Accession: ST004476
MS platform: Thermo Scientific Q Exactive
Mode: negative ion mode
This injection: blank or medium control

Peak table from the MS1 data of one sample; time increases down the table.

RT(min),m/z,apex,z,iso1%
17.82,119.021,2.9e4,-,-
17.85,88.004,1.4e5,-,-
17.85,118.051,7.9e4,-,-
17.85,167.038,5.4e4,-,-
17.85,130.957,5.2e4,-,-
17.85,193.108,2.6e4,-,-
17.86,119.077,1.5e5,1,16
17.86,201.025,1.5e5,-,-
17.86,157.006,1.2e5,-,-
17.86,182.988,3.8e4,-,-
17.86,184.994,2.3e4,-,-
17.88,91.030,3.8e4,-,-
17.88,210.931,3.0e4,-,-
17.88,279.000,2.6e4,-,-
17.89,120.057,2.1e4,-,-
17.90,155.063,8.1e4,-,-
17.90,208.934,8.1e4,-,-
17.90,95.010,6.8e4,-,-
17.92,244.961,2.0e4,-,-
17.93,173.957,1.1e5,-,-
17.93,138.970,5.5e4,-,-
17.93,141.071,4.6e4,-,-
17.93,97.001,2.4e4,-,-
17.93,246.981,2.3e4,-,-
17.93,100.991,2.0e4,-,-
17.94,174.954,7.1e4,-,-
17.94,258.975,3.4e4,-,-
17.95,168.980,2.2e4,-,-
17.95,156.066,2.2e4,-,-
17.96,197.994,2.7e4,-,-
17.97,336.898,1.1e5,1,22
17.97,155.064,8.7e4,-,-
17.97,95.011,7.4e4,-,-
17.97,204.970,5.2e4,-,-
17.97,335.902,3.2e4,-,-
17.97,218.976,2.5e4,-,-
17.97,112.999,2.3e4,-,-
17.98,277.931,2.2e4,-,-
17.98,192.088,2.0e4,-,-
17.99,162.960,5.9e4,-,-
17.99,418.901,2.4e4,-,-
18.00,241.001,2.7e4,-,-
18.02,340.924,3.9e4,-,-
18.02,117.004,3.7e4,-,-
18.02,275.935,3.7e4,-,-
18.02,120.041,3.3e4,-,-
18.02,155.947,2.9e4,-,-
18.03,182.989,5.2e4,-,-
18.03,123.035,2.5e4,-,-
18.03,229.144,2.0e4,-,-
18.04,257.925,2.3e4,-,-
18.05,402.359,1.4e5,1,24
18.05,120.057,2.4e4,-,-
18.05,175.072,2.4e4,-,-
18.05,221.031,2.3e4,-,-
18.05,257.015,2.3e4,-,-
18.05,222.990,1.9e4,-,-
18.06,154.940,8.9e4,-,-
18.06,94.951,7.5e4,-,-
18.06,280.957,3.1e4,-,-
18.06,358.880,2.2e4,-,-
18.08,276.931,1.4e5,-,-
18.08,126.031,2.7e4,-,-
18.08,123.036,2.4e4,-,-
18.09,154.939,8.8e4,-,-
18.09,300.968,6.1e4,-,-
18.09,626.547,3.0e4,-,-
18.09,215.092,2.0e4,-,-
18.10,623.573,2.6e4,-,-
18.11,320.047,3.2e4,-,-
18.12,188.939,3.2e4,-,-
18.13,213.015,2.1e4,-,-
18.14,201.025,9.7e4,-,-
18.17,259.924,2.7e4,-,-
18.17,119.050,2.5e4,-,-
18.18,91.030,3.6e4,-,-
18.20,432.369,2.2e4,-,-
18.20,249.956,2.1e4,-,-
18.24,379.909,2.2e4,-,-
18.25,165.020,7.2e4,-,-
18.25,117.004,4.3e4,-,-
18.25,145.041,2.0e4,-,-
18.27,105.955,4.7e4,-,-
18.28,94.951,7.1e4,-,-
18.28,107.994,6.0e4,-,-
18.29,91.030,4.5e4,-,-
18.30,249.025,2.2e4,-,-
18.31,119.061,2.6e4,-,-
18.33,155.082,2.4e4,-,-
18.33,120.057,2.3e4,-,-
18.34,130.059,2.1e4,-,-
18.35,119.049,2.8e4,-,-
18.35,156.912,2.3e4,-,-
18.35,261.950,2.0e4,-,-
18.35,197.082,2.0e4,-,-
18.35,195.077,2.0e4,-,-
18.36,165.041,1.0e5,-,-
18.36,86.025,2.9e4,-,-
18.37,303.000,2.2e4,-,-
18.37,197.129,2.0e4,-,-
